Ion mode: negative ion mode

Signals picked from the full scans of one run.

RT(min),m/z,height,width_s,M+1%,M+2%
0.74,426.914,1.2e2,3,-,-
0.74,991.793,1.1e2,4,-,-
0.74,972.819,1.1e2,3,-,-
0.74,115.989,9.5e1,6,-,-
0.74,114.986,4.5e2,6,-,-
0.74,532.872,2.8e2,4,-,-
0.74,534.869,1.2e2,4,-,-
0.75,418.890,2.2e2,4,-,-
0.75,130.974,1.3e2,4,-,-
0.76,272.951,2.0e3,4,-,-
0.76,288.933,9.2e2,5,21,22
0.76,274.955,8.6e2,5,-,-
0.76,273.959,7.6e2,5,-,-
0.77,158.972,1.3e3,5,-,-
0.77,442.879,3.8e2,3,-,-
0.77,159.979,3.1e2,6,-,-
0.77,160.976,3.0e2,6,-,-
0.78,242.937,1.3e3,2,-,-
0.79,836.614,1.7e2,2,-,-
0.79,806.605,4.3e2,2,-,-
0.79,386.801,4.1e2,2,-,-
0.79,470.760,3.9e2,2,-,-
0.79,638.681,3.2e2,2,-,-
0.79,818.530,2.0e2,2,-,-
0.79,130.959,1.9e2,2,-,-
0.79,112.985,1.5e2,3,-,-
0.80,128.957,2.1e3,3,-,-
0.81,333.057,3.1e2,2,-,-
0.81,742.542,1.2e2,2,-,-
0.82,118.930,6.7e2,2,-,-
0.82,104.033,6.0e2,2,-,-
0.83,131.044,6.0e2,2,-,-
0.83,173.103,2.5e2,2,-,-
0.85,162.934,4.6e3,3,-,-
0.85,146.964,5.3e2,3,-,-
0.85,164.939,4.3e2,4,-,-
0.85,640.675,2.8e2,3,-,-
0.85,337.825,1.6e2,3,-,-
0.85,946.514,1.1e2,3,-,-
0.85,465.789,1.1e3,3,-,-
0.85,364.839,9.9e2,3,-,-
0.85,768.642,8.7e2,2,-,-
0.85,667.690,8.1e2,2,-,-
0.85,740.626,5.9e2,2,-,-
0.85,566.741,5.4e2,2,-,-
0.85,942.532,4.6e2,2,-,-
0.85,871.595,4.5e2,2,-,-
0.85,972.548,4.1e2,2,-,-
0.85,944.531,3.3e2,2,41,-
0.85,843.578,3.0e2,3,-,-
0.85,263.890,3.0e2,3,-,-
0.85,366.839,2.7e2,2,-,-
0.85,641.675,2.4e2,2,-,-
0.85,568.740,2.0e2,2,-,-
0.85,1045.487,1.7e2,2,-,-
0.85,1174.455,1.5e2,2,-,-
0.85,775.621,1.3e2,4,-,-
0.85,876.582,1.3e2,2,-,-
0.85,772.642,1.3e2,2,-,-
0.85,845.578,1.1e2,2,-,-
0.85,132.030,1.0e2,6,-,-
0.86,538.723,3.5e2,4,20,45
0.86,467.793,2.7e2,3,-,-
0.86,437.768,1.2e2,4,-,-
0.86,1007.675,1.1e2,2,-,-
0.87,242.050,3.6e2,2,-,-
0.87,146.045,2.0e2,6,-,-
0.87,399.822,1.1e2,4,-,-
0.88,165.040,1.1e2,6,-,-
0.88,195.051,9.5e1,6,-,-
0.89,703.951,1.1e2,3,-,-
0.90,602.998,1.4e2,4,-,-
0.92,245.042,1.4e2,9,-,-
0.93,404.096,2.7e3,4,-,-
0.93,379.080,8.8e2,2,-,-
0.93,819.144,5.6e2,3,41,-
0.93,405.107,4.5e2,3,-,-
0.93,135.921,2.0e2,3,-,-
0.93,478.033,1.6e2,2,-,-
0.93,604.169,1.5e2,2,-,-
0.93,267.070,1.5e2,4,-,-
0.93,505.055,1.4e2,2,-,-
0.93,261.073,1.3e2,5,-,-
0.93,259.022,1.1e2,8,-,-
0.94,778.150,1.4e3,2,30,-
0.94,781.196,1.3e3,2,30,-
0.94,438.035,9.4e2,3,-,-
0.94,437.044,9.3e2,3,-,-
0.94,1161.262,8.3e2,2,-,-
0.94,242.077,5.9e2,3,-,-
0.94,566.151,5.9e2,3,-,-
0.94,683.218,5.4e2,2,-,-
0.94,209.063,4.8e2,3,-,-
0.94,601.132,4.4e2,3,26,-
0.94,719.198,4.3e2,2,-,-
0.94,422.024,4.2e2,3,17,18
0.94,563.143,3.8e2,2,-,-
0.94,1503.374,3.3e2,2,56,-
0.94,746.215,2.9e2,2,-,-
0.94,551.180,2.2e2,3,-,-
0.94,1004.213,2.2e2,2,-,-
0.94,721.198,2.1e2,3,-,-
0.94,539.136,2.1e2,3,-,-
0.94,179.054,1.9e2,4,-,-
0.94,622.145,1.8e2,3,-,-
0.94,517.150,1.7e2,3,-,-
0.94,221.030,1.6e2,2,-,-
0.94,190.036,1.2e2,2,-,-
0.94,323.027,1.1e2,6,-,-
0.94,585.196,1.1e2,2,-,-
0.95,611.139,1.1e3,3,26,17
0.95,337.074,6.7e2,3,-,-
0.95,536.992,4.1e2,3,18,24
0.95,450.054,3.1e2,3,-,-
0.95,540.043,2.8e2,3,-,-
0.95,342.112,2.1e2,3,-,-
0.95,911.038,1.9e2,3,-,-
0.95,189.003,1.6e2,2,-,-
0.95,914.080,1.5e2,4,-,-
0.95,763.203,1.3e2,3,-,-
0.95,913.259,1.3e2,3,-,-
0.95,709.110,1.2e2,3,-,-
0.95,509.974,1.0e2,2,-,-
0.96,571.965,2.6e2,4,-,-
0.96,115.002,1.9e2,8,-,-
0.96,306.072,1.1e3,4,-,-
0.96,307.079,1.8e2,4,-,-
0.97,344.029,4.2e2,5,15,-
0.97,272.088,1.6e2,4,-,-
0.97,442.002,1.5e2,5,-,-
0.97,444.983,1.0e2,3,-,-
0.98,479.957,1.1e2,6,-,-
0.98,316.742,1.1e2,8,-,-
0.99,133.012,2.7e2,15,6,-
0.99,577.961,1.5e2,5,-,-
1.01,603.007,1.1e2,4,-,-
1.02,232.884,1.7e2,7,-,-
1.03,565.044,5.7e2,15,20,7
1.05,603.000,9.5e1,9,-,-
1.09,341.107,4.1e2,13,-,-
1.27,503.161,1.3e2,5,-,-
1.34,422.022,3.6e2,3,17,-
1.37,337.074,3.8e2,5,20,-
1.47,344.030,3.5e2,10,-,-
1.47,272.087,2.9e2,9,14,-
1.47,358.987,2.3e2,10,-,-
1.48,306.070,1.1e3,8,-,-
1.48,359.993,1.9e2,10,-,-
1.48,254.077,1.9e2,6,-,-
1.48,667.072,1.6e2,8,38,37
1.48,651.114,1.5e2,7,33,-
1.48,143.045,1.2e2,8,-,-
1.48,308.075,1.1e2,9,13,-
1.49,307.078,1.9e2,8,-,-
1.50,666.067,2.3e2,7,-,-
1.50,288.063,9.8e1,9,-,-
1.51,128.034,1.2e2,10,-,-
1.55,540.051,3.3e2,6,20,8
1.63,436.026,2.7e3,9,-,-
1.63,438.036,6.3e2,8,-,-
1.63,372.043,1.7e2,8,-,-
1.63,911.045,1.4e2,6,31,39
1.64,437.043,6.0e2,8,-,-
1.76,913.260,1.3e2,3,48,15
1.77,913.269,1.4e2,4,44,14
1.87,763.209,4.0e2,3,30,-
1.89,306.076,1.4e2,5,20,-
1.89,611.134,3.6e3,4,27,15
1.89,649.094,3.3e2,4,-,-
1.89,665.060,3.1e2,4,-,-
1.89,664.054,3.0e2,4,-,-
1.89,667.059,1.0e2,4,26,32
1.91,513.143,2.2e2,5,23,-
1.98,763.211,3.5e2,3,29,-
1.98,515.160,1.3e2,3,-,-
1.99,645.186,1.9e2,4,-,-
2.01,450.049,1.5e3,5,19,16
2.02,647.199,1.9e2,4,36,-
2.05,685.178,1.2e2,5,26,10
2.10,645.178,1.3e2,3,32,-
2.19,340.125,1.5e2,3,-,-
2.21,303.069,1.1e2,6,-,-
2.22,303.073,1.2e2,4,-,-
2.32,536.109,4.8e2,4,23,15
2.37,418.081,2.7e2,4,18,-
2.38,464.066,9.4e2,3,19,18
2.40,224.052,3.4e2,4,13,-
2.43,208.060,1.4e2,3,-,-
2.44,303.071,2.8e2,4,-,-
2.45,303.068,3.4e2,4,-,-
2.45,404.065,1.1e2,5,-,-
2.55,463.044,2.3e2,7,23,-
2.57,406.002,3.4e3,4,-,-
2.57,408.023,1.3e3,5,-,-
2.57,407.030,1.2e3,5,-,-
2.57,409.036,2.1e2,3,-,-
2.57,865.967,1.2e2,4,-,-
2.58,479.040,2.2e2,6,25,16
2.58,477.020,1.5e2,6,-,-
2.58,504.944,1.1e2,7,-,-
